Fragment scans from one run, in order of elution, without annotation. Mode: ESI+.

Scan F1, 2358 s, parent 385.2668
- over 50%: 368.0765 / 334.7275
- 10 to 50%: 335.2292 / 234.1775 / 120.0236 / 367.0925 / 362.7379
- up to 10%: 314.7120 / 368.0397 / 302.1962 / 335.7306 / 350.0658 / 193.1386 / 184.1696 / 354.2452 / 315.2139

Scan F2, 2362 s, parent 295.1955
- over 50%: 223.8220 / 250.1543 / 193.1385
- 10 to 50%: 250.8470 / 261.8325 / 276.1735 / 223.0391 / 120.0236 / 232.1593 / 123.1168 / 251.1813 / 267.0288 / 248.1542
- up to 10%: 249.8726 / 143.0942 / 278.0446 / 216.1231 / 196.9535 / 230.1387 / 202.1074 / 239.0339 / 243.1470

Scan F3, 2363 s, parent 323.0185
- over 50%: 295.0237 / 323.0186 / 251.0339 / 304.0241
- 10 to 50%: 305.0275
- up to 10%: 223.0390 / 120.0237 / 267.0288

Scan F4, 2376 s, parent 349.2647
- over 50%: 321.0507 / 340.2594
- 10 to 50%: 303.0401 / 331.0714 / 339.7533 / 276.7279
- up to 10%: 339.2516 / 322.0346 / 267.8664 / 269.8643 / 343.3065

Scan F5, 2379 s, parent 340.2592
- over 50%: 276.7278 / 331.2541
- 10 to 50%: 322.0348 / 210.1490 / 227.1756 / 277.2296
- up to 10%: 331.7557 / 330.2463 / 267.7225 / 330.7488 / 275.7200 / 228.1594 / 209.1649 / 120.0237 / 276.2212 / 285.2412 / 322.2493 / 211.1525

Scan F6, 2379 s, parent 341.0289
- over 50%: 276.7278 / 331.2541
- 10 to 50%: 277.2295 / 331.7557 / 210.1490 / 227.1755
- up to 10%: 228.1594 / 209.1649 / 322.0349 / 332.2570 / 267.7224 / 277.7310 / 120.0236 / 211.1523 / 324.9867 / 323.0378 / 285.2409 / 323.0191

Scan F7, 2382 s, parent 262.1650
- over 50%: 120.0237 / 181.9510
- 10 to 50%: 219.8614 / 239.1545 / 253.0558 / 201.1027 / 245.8418
- up to 10%: 232.0385 / 144.8337 / 228.1597 / 256.0736 / 62.9060 / 111.0469 / 122.8818 / 161.0281 / 123.9078 / 95.9160 / 74.0203

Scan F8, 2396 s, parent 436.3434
- over 50%: 418.3433 / 336.2281
- 10 to 50%: 226.1915 / 337.2316 / 417.3224 / 209.1650 / 210.1490 / 227.1948
- up to 10%: 210.1683 / 335.2442 / 228.1595 / 211.1522 / 326.2805 / 182.1540 / 309.2536

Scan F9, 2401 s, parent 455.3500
- over 50%: 436.3364 / 437.3393
- 10 to 50%: 209.1649 / 210.1683 / 337.2316
- up to 10%: 226.1914 / 336.2281 / 227.1949 / 418.3259 / 210.1490 / 338.2341 / 211.1521 / 455.3457 / 211.1714 / 435.3326 / 327.2837 / 419.3288

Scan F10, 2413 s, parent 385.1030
- over 50%: 368.0765 / 334.7274
- 10 to 50%: 335.2292 / 234.1776 / 120.0236
- up to 10%: 367.0929 / 314.7122 / 350.0654 / 375.2806 / 193.1385 / 353.2079 / 355.2644 / 356.0553 / 356.7406 / 315.2135 / 375.7824 / 302.1968 / 375.7674 / 123.1167 / 175.0027 / 357.0578 / 367.0636

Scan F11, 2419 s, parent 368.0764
- over 50%: 351.0693 / 350.0661
- 10 to 50%: 337.2122

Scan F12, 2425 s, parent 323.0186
- over 50%: 304.0240
- 10 to 50%: 305.0274 / 323.0186 / 295.0237
- up to 10%: 251.0339

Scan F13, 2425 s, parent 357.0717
- over 50%: 250.1544
- 10 to 50%: 340.0454
- up to 10%: 216.1232 / 291.1935 / 120.0237 / 322.0348 / 263.1623 / 143.0942

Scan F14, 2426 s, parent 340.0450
- over 50%: 276.7278 / 331.2538
- 10 to 50%: 330.7381 / 322.0348 / 290.7071 / 210.1490 / 227.1755 / 291.2088
- up to 10%: 228.1594 / 120.0237 / 209.1649 / 267.7227 / 330.2464 / 282.1937 / 275.7200 / 322.2493 / 330.7583 / 282.6953

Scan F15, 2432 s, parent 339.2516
- over 50%: 330.7383 / 290.7071
- 10 to 50%: 282.1938 / 330.2464
- up to 10%: 241.0034 / 275.7199 / 120.0236 / 267.2067 / 331.2398 / 322.0347 / 307.2018 / 291.2090 / 210.1490 / 321.0507 / 98.0964 / 312.0501

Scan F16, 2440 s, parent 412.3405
- over 50%: 395.0663
- 10 to 50%: 367.0924 / 341.0919
- up to 10%: 323.0815 / 384.0503 / 175.0027 / 120.0236 / 395.1263 / 385.0810 / 394.0724 / 340.0606 / 367.2690 / 304.0239 / 340.2585 / 279.0286 / 398.3261 / 403.7915 / 334.7280 / 385.0543

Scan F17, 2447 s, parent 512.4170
- over 50%: 495.0821
- 10 to 50%: 502.7744 / 503.2756 / 467.0516 / 502.4031 / 453.3428 / 502.9055 / 389.8116 / 343.3072
- up to 10%: 449.0412 / 503.7791 / 424.0486 / 209.1645 / 441.3308 / 398.3251 / 337.2147 / 210.1493 / 398.8257 / 494.0933 / 382.2311 / 154.9219 / 373.1147

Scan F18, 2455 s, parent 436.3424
- over 50%: 336.2281 / 337.2316 / 418.3435 / 226.1914
- 10 to 50%: 417.3224 / 209.1649 / 227.1949 / 210.1489
- up to 10%: 210.1682 / 211.1521 / 335.2440 / 228.1595 / 326.2800 / 182.1540 / 120.0236 / 309.2541 / 166.1592

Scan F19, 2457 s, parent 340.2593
- over 50%: 276.7278 / 322.0348 / 331.2541
- 10 to 50%: 210.1490 / 227.1755
- up to 10%: 228.1595 / 277.2294 / 209.1648 / 267.7226 / 120.0236 / 331.7555

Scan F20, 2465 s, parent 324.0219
- over 50%: 305.0275
- 10 to 50%: 295.0237 / 324.0222 / 251.0339
- up to 10%: 306.0297 / 223.0390 / 296.0272

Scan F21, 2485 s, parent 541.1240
- over 50%: 201.1030
- 10 to 50%: 523.1154 / 337.2135
- up to 10%: 315.1464 / 414.2516 / 210.1498 / 523.3042

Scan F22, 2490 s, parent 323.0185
- over 50%: 304.0240
- 10 to 50%: 305.0274 / 323.0186
- up to 10%: 295.0238 / 251.0339

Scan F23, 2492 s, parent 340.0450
- over 50%: 276.7277 / 331.2540
- 10 to 50%: 330.2464 / 210.1489 / 227.1755 / 322.0346 / 330.7485
- up to 10%: 228.1595 / 209.1651 / 267.7227 / 266.7145 / 120.0237 / 322.2491

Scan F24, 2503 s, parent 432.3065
- over 50%: 320.9192 / 414.0792 / 322.9160 / 387.0905 / 423.3147
- 10 to 50%: 120.0236 / 423.8173 / 210.9501 / 208.9533 / 318.9221 / 321.9216 / 415.0653
- up to 10%: 398.3242 / 411.3707 / 386.0852 / 423.3499 / 319.9255 / 210.1495 / 414.1451 / 310.2294 / 209.1648 / 150.8734

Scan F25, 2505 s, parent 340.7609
- over 50%: 276.7278 / 331.2541
- 10 to 50%: 210.1490 / 277.2295 / 227.1756 / 331.7557
- up to 10%: 322.0347 / 228.1595 / 209.1649 / 267.7228 / 211.1523 / 330.7484

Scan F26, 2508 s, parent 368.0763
- over 50%: 350.0660 / 351.0694 / 337.2123
- up to 10%: 210.1489 / 242.1751 / 228.1595 / 227.1755

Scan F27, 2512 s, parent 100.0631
- over 50%: 72.0681
- up to 10%: 97.0192 / 52.0484 / 71.9928

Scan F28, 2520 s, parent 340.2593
- over 50%: 276.7277 / 331.2540
- 10 to 50%: 210.1490 / 227.1755
- up to 10%: 322.0345 / 330.2464 / 277.2294 / 228.1595 / 330.7480 / 209.1649 / 267.7227 / 331.7556 / 322.2489

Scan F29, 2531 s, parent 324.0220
- over 50%: 295.0237 / 305.0276 / 251.0340 / 324.0221
- 10 to 50%: 306.0299 / 296.0271
- up to 10%: 252.0373 / 223.0390 / 279.0290

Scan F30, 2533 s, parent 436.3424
- over 50%: 336.2282 / 337.2316 / 226.1915
- 10 to 50%: 417.3224 / 418.3256 / 209.1650 / 418.3433 / 210.1489 / 227.1949
- up to 10%: 210.1683 / 211.1521 / 335.2441 / 120.0236 / 228.1596 / 356.8935 / 326.2797 / 309.2540 / 182.1538

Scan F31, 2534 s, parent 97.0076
- over 50%: 78.9970
- 10 to 50%: 97.0076
- up to 10%: 81.0136 / 81.9516 / 94.9405

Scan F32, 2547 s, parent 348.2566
- over 50%: 339.7435 / 321.0507
- 10 to 50%: 339.2517 / 303.0400 / 290.7071 / 331.0713 / 276.2121
- up to 10%: 330.7383 / 267.8664 / 282.1938 / 226.1439 / 284.7252 / 269.8644 / 304.0243 / 268.8506

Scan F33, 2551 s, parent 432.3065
- over 50%: 320.9193 / 322.9160
- 10 to 50%: 120.0236 / 423.3510 / 210.9503 / 415.0809 / 398.3238 / 423.8546 / 209.1642
- up to 10%: 208.9530 / 411.3704 / 388.0910 / 354.8945 / 210.1490 / 318.9214 / 310.7583 / 321.9235 / 374.2908 / 323.9189 / 311.2607 / 261.2066 / 319.2724

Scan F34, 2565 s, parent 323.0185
- over 50%: 304.0241
- 10 to 50%: 323.0187 / 305.0276 / 295.0238 / 251.0340

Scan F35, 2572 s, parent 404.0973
- over 50%: 386.2368
- 10 to 50%: 120.0236 / 360.0497 / 385.2346 / 386.0685 / 386.0845
- up to 10%: 359.0594 / 337.2060 / 368.2256 / 371.2450 / 372.2243 / 398.2426 / 323.0101 / 260.2057 / 386.1148 / 148.8697 / 251.8860 / 334.0434 / 306.0073 / 247.8085 / 105.9211 / 124.0133

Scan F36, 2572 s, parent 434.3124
- over 50%: 209.1647 / 336.2282 / 120.0236 / 417.3223 / 226.1913
- 10 to 50%: 334.7277 / 326.2799 / 322.9163 / 210.1484 / 324.9130 / 321.9228 / 166.1588 / 325.2958 / 308.2697 / 320.9202
- up to 10%: 354.8950 / 384.7361 / 335.2448 / 406.3063 / 228.1599 / 227.1752 / 425.3107

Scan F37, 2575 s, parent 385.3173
- over 50%: 375.2939 / 368.0766 / 375.7954 / 353.2071
- 10 to 50%: 367.2228 / 334.7277 / 120.0237 / 311.7622 / 335.2294 / 240.1593 / 234.1779 / 367.0920 / 357.0589
- up to 10%: 335.1962 / 226.1439 / 311.2603 / 312.2630 / 376.2977 / 350.0660 / 314.7119 / 175.0022 / 284.6840

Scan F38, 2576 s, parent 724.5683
- over 50%: 707.4700
- 10 to 50%: 689.4580 / 681.4902 / 608.4013 / 337.2110
- up to 10%: 611.4868 / 721.0177 / 520.1017 / 200.0291 / 286.2882 / 323.8336 / 234.0886 / 259.8300 / 705.6821 / 241.2598 / 305.2268 / 448.2467 / 201.9967 / 362.1350 / 201.9724

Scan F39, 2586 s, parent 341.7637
- over 50%: 277.7309 / 277.2295 / 332.2572
- 10 to 50%: 210.1489 / 331.7558 / 211.1522 / 276.7278 / 227.1755 / 228.1787
- up to 10%: 278.2325 / 209.1649 / 228.1592 / 332.7582 / 210.1684 / 229.1631 / 212.1548 / 268.2245 / 268.7261 / 323.2520

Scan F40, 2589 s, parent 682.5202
- over 50%: 682.5200
- 10 to 50%: 663.5074 / 437.3394 / 436.3365 / 664.5100
- up to 10%: 337.2317 / 435.3331 / 336.2282 / 454.3672 / 209.1650 / 338.2343 / 327.2839 / 453.3633 / 554.4535 / 210.1683 / 455.3490 / 645.4967 / 564.4022 / 326.2804 / 438.3427 / 226.1914 / 328.2867

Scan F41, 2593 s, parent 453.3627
- over 50%: 435.3329
- 10 to 50%: 209.1648 / 336.2281 / 226.1914 / 434.3491
- up to 10%: 210.1489 / 227.1754 / 343.3066 / 228.1594 / 417.3225 / 210.1682 / 337.2314

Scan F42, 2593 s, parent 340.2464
- over 50%: 276.7277 / 331.2540
- 10 to 50%: 210.1489 / 227.1755
- up to 10%: 277.2295 / 228.1594 / 209.1649 / 331.7556 / 267.7227

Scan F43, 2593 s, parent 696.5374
- over 50%: 678.4983
- 10 to 50%: 470.3416 / 454.3468 / 469.3380
- up to 10%: 679.4822 / 660.4873 / 436.3369 / 453.3423 / 344.3098 / 580.3768 / 343.3065 / 435.3330 / 353.2065 / 452.3325 / 337.2126 / 337.2305 / 336.2258 / 354.2112 / 209.1642

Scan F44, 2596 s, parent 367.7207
- over 50%: 350.0660 / 358.2137
- 10 to 50%: 358.7153 / 359.2145
- up to 10%: 245.1298 / 349.2086 / 209.1648 / 349.7097 / 236.1246 / 357.7177 / 322.0347 / 349.0824

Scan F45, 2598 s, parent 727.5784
- over 50%: 709.4858
- 10 to 50%: 691.4746 / 683.5057 / 673.4639
- up to 10%: 498.3656 / 608.4017 / 665.4958 / 337.2130 / 580.4077 / 596.4014 / 709.4232 / 585.4711 / 579.3713 / 578.3936 / 699.5029 / 682.4719 / 681.4908 / 354.2390

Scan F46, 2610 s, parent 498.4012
- over 50%: 391.7451 / 466.2932
- 10 to 50%: 453.3456 / 369.2400 / 337.2138 / 480.3079 / 409.0277 / 259.2027 / 481.1038 / 216.1233
- up to 10%: 480.3584 / 481.3424 / 480.9848 / 227.1674 / 369.1205 / 170.1547 / 467.2080 / 130.0715 / 138.0492 / 140.9988 / 217.7501 / 243.1721

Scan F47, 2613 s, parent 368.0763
- over 50%: 351.0693 / 350.0660
- 10 to 50%: 359.2145 / 337.2121 / 359.7156
- up to 10%: 360.2116 / 323.0378

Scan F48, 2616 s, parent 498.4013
- over 50%: 391.7448
- 10 to 50%: 392.2472 / 216.1237 / 481.1023
- up to 10%: 291.1952 / 455.0307 / 482.3250 / 482.0653 / 392.7452 / 409.9702 / 159.0932 / 480.0855 / 315.7984 / 485.2848 / 244.9820 / 477.7268 / 339.6963 / 344.8852 / 282.8653 / 471.4744 / 432.4117 / 197.8316

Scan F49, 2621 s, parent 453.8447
- over 50%: 435.3352
- 10 to 50%: 209.1660 / 336.2298 / 444.3404
- up to 10%: 444.8420 / 226.1926 / 210.1500 / 417.3246 / 436.3391 / 380.8084 / 343.3084

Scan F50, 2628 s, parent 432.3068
- over 50%: 414.0801 / 320.9192 / 387.0905 / 322.9163
- 10 to 50%: 120.0236 / 387.1350 / 210.9502 / 208.9530 / 423.3511 / 318.9218
- up to 10%: 321.9224 / 423.8538 / 398.3248 / 319.9251 / 310.7585 / 386.0862 / 414.1472 / 411.3692 / 209.1644 / 415.0653 / 210.1504 / 414.8731

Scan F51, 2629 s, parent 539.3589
- over 50%: 516.8300
- 10 to 50%: 199.0866 / 521.0962
- up to 10%: 503.0872 / 201.1023 / 521.3710 / 494.3001 / 182.0597 / 495.1198 / 520.3923 / 471.3731 / 517.3332 / 485.2962 / 494.8147 / 504.0870

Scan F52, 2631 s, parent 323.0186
- over 50%: 304.0240
- 10 to 50%: 323.0186 / 295.0237 / 305.0275 / 251.0340
- up to 10%: 223.0389

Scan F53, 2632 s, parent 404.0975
- over 50%: 386.1136
- 10 to 50%: 360.0497 / 387.1170 / 386.0848 / 120.0237 / 371.2436 / 359.0588
- up to 10%: 375.1439 / 395.2757 / 372.2475 / 311.1007 / 361.1024 / 138.0318 / 386.2286 / 274.3454 / 373.9468 / 242.1116 / 357.2382 / 128.1344 / 382.2895 / 359.6977 / 104.9203

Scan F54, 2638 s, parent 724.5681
- over 50%: 707.5085
- 10 to 50%: 471.3532 / 481.3387 / 371.3026 / 581.3910 / 697.5231 / 337.2121
- up to 10%: 689.4619 / 453.3446 / 689.4907 / 563.3795 / 681.4944 / 480.3573 / 580.4124 / 580.4376 / 355.2205 / 525.1260 / 710.0502 / 652.2025 / 690.5397 / 608.4041 / 623.1721

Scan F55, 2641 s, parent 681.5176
- over 50%: 681.5189 / 662.5059
- 10 to 50%: 663.5090 / 436.3375 / 435.3341
- up to 10%: 336.2289 / 453.3644 / 337.2323 / 644.4955 / 563.4007 / 209.1654 / 553.4528 / 454.3474 / 326.2810 / 452.3607 / 327.2845 / 437.3208 / 570.4796 / 210.1687 / 226.1919 / 210.1494 / 418.3269

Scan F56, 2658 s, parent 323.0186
- over 50%: 323.0187
- 10 to 50%: 295.0237 / 251.0340 / 305.0276
- up to 10%: 296.0272 / 252.0373 / 306.0294 / 223.0389 / 306.0762 / 120.0236 / 279.0289 / 278.0446

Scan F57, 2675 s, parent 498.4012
- over 50%: 391.7448
- 10 to 50%: 216.1239 / 453.3449 / 291.1947
- up to 10%: 481.1031 / 284.6844 / 432.7857 / 480.0738 / 480.3566 / 218.9913 / 422.3813 / 485.2847 / 408.9598 / 154.0649 / 470.0414 / 462.1062 / 327.9317 / 238.1142

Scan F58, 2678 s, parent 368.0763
- over 50%: 351.0694 / 350.0662
- 10 to 50%: 337.2122 / 359.2145
- up to 10%: 359.7160 / 360.2119 / 120.0237

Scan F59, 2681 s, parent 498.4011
- over 50%: 391.7451
- 10 to 50%: 392.2469 / 216.1241 / 392.7481 / 481.1048 / 482.0631
- up to 10%: 291.1949 / 433.2855 / 480.9841 / 284.6841 / 404.7531 / 482.1046 / 326.9356 / 298.2032 / 411.1657 / 320.3913 / 455.0327 / 139.9830 / 474.1729 / 250.1573 / 170.8713 / 480.9124

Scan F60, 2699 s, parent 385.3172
- over 50%: 368.0765 / 334.7276
- 10 to 50%: 335.2294 / 234.1778 / 367.0916
- up to 10%: 120.0236 / 175.0027 / 314.7115 / 350.0655 / 375.7400 / 321.2139 / 335.7298 / 357.0596 / 202.1074 / 334.2362 / 313.0966 / 193.1386 / 205.1080 / 357.0887 / 284.1848 / 315.2124 / 375.7971

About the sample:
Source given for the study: environmental samples
MS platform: LTQ Orbitrap Velos Pro
Study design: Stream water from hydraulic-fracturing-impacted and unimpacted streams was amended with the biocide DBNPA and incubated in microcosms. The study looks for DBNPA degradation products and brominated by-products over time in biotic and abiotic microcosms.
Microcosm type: biotic
Setting: East Elk stream
Time: day 21
Material: stream water
Health: hydraulic fracturing unimpacted
Treatment: DBNPA biocide
Title: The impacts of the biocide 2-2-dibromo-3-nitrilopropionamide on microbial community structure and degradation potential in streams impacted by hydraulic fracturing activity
